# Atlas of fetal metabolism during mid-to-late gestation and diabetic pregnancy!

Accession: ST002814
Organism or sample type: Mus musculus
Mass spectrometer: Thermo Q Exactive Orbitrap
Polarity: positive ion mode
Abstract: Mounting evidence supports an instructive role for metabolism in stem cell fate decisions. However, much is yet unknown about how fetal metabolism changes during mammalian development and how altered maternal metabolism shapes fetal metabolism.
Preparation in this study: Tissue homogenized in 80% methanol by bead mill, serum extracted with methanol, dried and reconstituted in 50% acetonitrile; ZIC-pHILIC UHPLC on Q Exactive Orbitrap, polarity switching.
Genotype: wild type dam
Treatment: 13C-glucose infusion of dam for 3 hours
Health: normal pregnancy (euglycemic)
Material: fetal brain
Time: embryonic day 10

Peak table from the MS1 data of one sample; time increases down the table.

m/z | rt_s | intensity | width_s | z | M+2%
649.019 | 571 | 2.3e4 | 22 | - | -
401.246 | 571 | 2.2e4 | 148 | - | -
212.341 | 571 | 1.9e4 | 98 | - | -
425.043 | 571 | 1.7e4 | 32 | - | -
189.122 | 571 | 1.0e4 | 35 | - | -
327.595 | 574 | 2.0e5 | 16 | 2 | -
627.946 | 574 | 1.6e5 | 32 | 1 | 20
710.075 | 574 | 9.7e4 | 52 | - | -
621.191 | 574 | 8.7e4 | 19 | 2 | -
621.566 | 574 | 6.8e4 | 52 | - | -
228.195 | 574 | 6.3e4 | 568 | - | -
97.991 | 574 | 4.8e4 | 35 | - | -
195.087 | 574 | 4.4e4 | 224 | - | -
710.504 | 574 | 3.9e4 | 28 | - | -
709.644 | 574 | 3.6e4 | 22 | 1 | -
291.117 | 574 | 3.2e4 | 16 | - | -
538.081 | 574 | 2.6e4 | 19 | - | -
246.132 | 574 | 2.5e4 | 185 | - | -
567.967 | 574 | 2.2e4 | 25 | - | -
146.081 | 574 | 2.1e4 | 131 | - | -
719.087 | 574 | 2.1e4 | 35 | - | -
189.113 | 574 | 1.9e4 | 163 | - | -
333.085 | 574 | 1.9e4 | 86 | - | -
184.090 | 574 | 1.8e4 | 31 | - | -
166.086 | 574 | 1.7e4 | 100 | - | -
590.985 | 574 | 1.7e4 | 19 | - | -
332.184 | 574 | 1.6e4 | 128 | - | -
238.179 | 574 | 1.3e4 | 475 | - | -
97.028 | 574 | 1.3e4 | 16 | - | -
173.116 | 574 | 1.2e4 | 214 | - | -
187.096 | 574 | 1.2e4 | 38 | - | -
189.148 | 574 | 1.2e4 | 73 | - | -
216.122 | 574 | 1.2e4 | 103 | - | -
160.132 | 574 | 1.1e4 | 169 | - | -
410.182 | 574 | 8.5e3 | 25 | - | -
179.057 | 577 | 2.8e5 | 19 | - | -
511.010 | 577 | 2.8e5 | 22 | 1 | -
139.017 | 577 | 1.8e5 | 38 | - | -
513.017 | 577 | 1.6e5 | 22 | 1 | -
364.063 | 577 | 1.4e5 | 19 | 1 | -
